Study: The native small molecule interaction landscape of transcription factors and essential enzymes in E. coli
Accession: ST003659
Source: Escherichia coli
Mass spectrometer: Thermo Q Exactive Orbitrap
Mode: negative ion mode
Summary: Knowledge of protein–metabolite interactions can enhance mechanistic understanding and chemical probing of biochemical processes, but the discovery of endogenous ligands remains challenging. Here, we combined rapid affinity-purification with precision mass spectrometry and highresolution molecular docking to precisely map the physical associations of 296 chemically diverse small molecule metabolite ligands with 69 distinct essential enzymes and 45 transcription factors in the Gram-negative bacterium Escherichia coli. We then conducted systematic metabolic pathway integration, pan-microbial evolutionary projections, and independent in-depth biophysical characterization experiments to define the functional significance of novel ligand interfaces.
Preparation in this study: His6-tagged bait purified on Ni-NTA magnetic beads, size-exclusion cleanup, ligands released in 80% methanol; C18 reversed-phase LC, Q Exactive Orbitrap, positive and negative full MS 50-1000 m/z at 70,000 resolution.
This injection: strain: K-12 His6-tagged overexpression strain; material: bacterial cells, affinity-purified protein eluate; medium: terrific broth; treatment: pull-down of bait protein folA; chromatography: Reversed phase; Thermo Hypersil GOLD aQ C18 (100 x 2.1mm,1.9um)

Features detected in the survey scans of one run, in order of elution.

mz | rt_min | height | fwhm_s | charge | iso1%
221.154 | 6.50 | 7.1e4 | 6 | - | -
225.149 | 6.50 | 4.9e4 | 20 | - | -
337.796 | 6.50 | 4.4e4 | 53 | - | -
262.852 | 6.50 | 2.9e4 | 30 | - | -
180.066 | 6.50 | 2.5e4 | 204 | - | -
144.110 | 6.50 | 2.3e4 | 11 | - | -
341.196 | 6.50 | 2.2e4 | 29 | - | -
250.144 | 6.52 | 6.0e4 | 11 | - | -
209.154 | 6.52 | 3.9e4 | 26 | - | -
176.894 | 6.52 | 2.7e4 | 104 | - | -
147.083 | 6.54 | 7.0e4 | 36 | - | -
295.155 | 6.54 | 5.1e4 | 12 | - | -
331.283 | 6.54 | 3.0e4 | 327 | - | -
188.092 | 6.54 | 2.3e4 | 81 | - | -
181.068 | 6.54 | 2.2e4 | 11 | - | -
336.795 | 6.54 | 2.2e4 | 22 | - | -
151.987 | 6.56 | 3.4e4 | 96 | - | -
223.097 | 6.56 | 2.0e4 | 14 | - | -
262.976 | 6.58 | 1.2e5 | 6 | - | -
341.233 | 6.58 | 5.3e4 | 15 | - | -
393.101 | 6.58 | 4.2e4 | 9 | - | -
355.203 | 6.58 | 4.2e4 | 12 | - | -
334.797 | 6.58 | 4.0e4 | 45 | - | -
287.150 | 6.58 | 2.4e4 | 35 | - | -
162.018 | 6.58 | 2.3e4 | 46 | - | -
201.149 | 6.58 | 2.1e4 | 11 | - | -
344.979 | 6.60 | 1.3e5 | 6 | - | -
280.983 | 6.60 | 1.1e5 | 9 | - | -
241.038 | 6.60 | 9.1e4 | 34 | - | -
241.976 | 6.60 | 8.1e4 | 67 | - | -
217.180 | 6.60 | 5.8e4 | 7 | - | -
397.186 | 6.60 | 4.3e4 | 6 | - | -
300.018 | 6.60 | 3.9e4 | 56 | - | -
301.038 | 6.60 | 3.8e4 | 45 | - | -
177.094 | 6.60 | 3.6e4 | 29 | - | -
264.820 | 6.60 | 3.0e4 | 31 | - | -
145.031 | 6.60 | 2.9e4 | 194 | - | -
169.069 | 6.60 | 2.4e4 | 55 | - | -
411.347 | 6.62 | 6.8e4 | 6 | - | -
338.795 | 6.62 | 5.1e4 | 58 | - | -
241.870 | 6.62 | 4.9e4 | 57 | - | -
170.995 | 6.62 | 4.3e4 | 141 | - | -
158.045 | 6.62 | 3.9e4 | 85 | - | -
227.985 | 6.62 | 3.8e4 | 38 | - | -
169.122 | 6.62 | 3.6e4 | 345 | - | -
339.796 | 6.62 | 3.5e4 | 36 | - | -
299.186 | 6.62 | 2.9e4 | 50 | - | -
153.018 | 6.62 | 2.8e4 | 260 | - | -
162.913 | 6.62 | 2.6e4 | 33 | - | -
176.816 | 6.62 | 2.4e4 | 12 | - | -
137.034 | 6.62 | 2.2e4 | 15 | - | -
343.212 | 6.62 | 2.2e4 | 7 | - | -
144.102 | 6.62 | 2.2e4 | 15 | - | -
152.985 | 6.64 | 2.8e4 | 68 | - | -
165.058 | 6.64 | 2.7e4 | 20 | - | -
301.093 | 6.67 | 2.2e4 | 14 | - | -
119.024 | 6.69 | 3.3e4 | 337 | - | -
385.187 | 6.69 | 2.4e4 | 7 | - | -
279.918 | 6.71 | 9.8e4 | 7 | - | -
197.154 | 6.71 | 5.7e4 | 16 | - | -
325.238 | 6.71 | 4.0e4 | 10 | - | -
315.254 | 6.71 | 3.7e4 | 14 | - | -
399.275 | 6.73 | 4.1e4 | 6 | - | -
497.167 | 6.73 | 4.1e4 | 15 | - | -
224.027 | 6.73 | 3.1e4 | 41 | - | -
123.080 | 6.73 | 2.6e4 | 17 | - | -
146.045 | 6.75 | 2.5e4 | 14 | - | -
225.025 | 6.75 | 2.4e4 | 35 | - | -
207.050 | 6.77 | 2.4e4 | 10 | - | -
431.219 | 6.79 | 8.2e4 | 6 | - | -
394.975 | 6.79 | 4.8e4 | 5 | - | -
191.110 | 6.79 | 4.6e4 | 24 | - | -
118.997 | 6.79 | 2.6e4 | 9 | - | -
161.035 | 6.79 | 2.4e4 | 16 | - | -
383.280 | 6.81 | 6.3e4 | 19 | - | -
453.395 | 6.81 | 4.9e4 | 5 | - | -
194.071 | 6.83 | 8.5e4 | 7 | - | -
279.127 | 6.83 | 8.0e4 | 25 | - | -
315.136 | 6.83 | 5.5e4 | 9 | - | -
286.976 | 6.83 | 5.2e4 | 7 | - | -
261.819 | 6.83 | 3.3e4 | 59 | - | -
171.019 | 6.83 | 2.9e4 | 322 | - | -
177.040 | 6.85 | 8.8e4 | 41 | - | -
161.099 | 6.85 | 7.4e4 | 31 | - | -
327.254 | 6.85 | 5.0e4 | 7 | - | -
150.008 | 6.85 | 4.6e4 | 12 | - | -
241.180 | 6.85 | 4.4e4 | 102 | - | -
169.069 | 6.85 | 3.1e4 | 15 | - | -
555.260 | 6.87 | 6.0e4 | 5 | - | -
387.311 | 6.89 | 3.5e4 | 5 | - | -
371.280 | 6.89 | 3.1e4 | 5 | - | -
271.155 | 6.89 | 2.5e4 | 7 | - | -
262.818 | 6.91 | 7.6e4 | 91 | - | -
225.185 | 6.91 | 5.2e4 | 10 | - | -
365.269 | 6.91 | 3.4e4 | 5 | - | -
389.182 | 6.91 | 3.0e4 | 7 | - | -
228.983 | 6.91 | 2.9e4 | 31 | - | -
315.108 | 6.91 | 2.9e4 | 20 | - | -
261.222 | 6.91 | 2.5e4 | 21 | - | -
281.143 | 6.93 | 1.3e5 | 12 | - | -
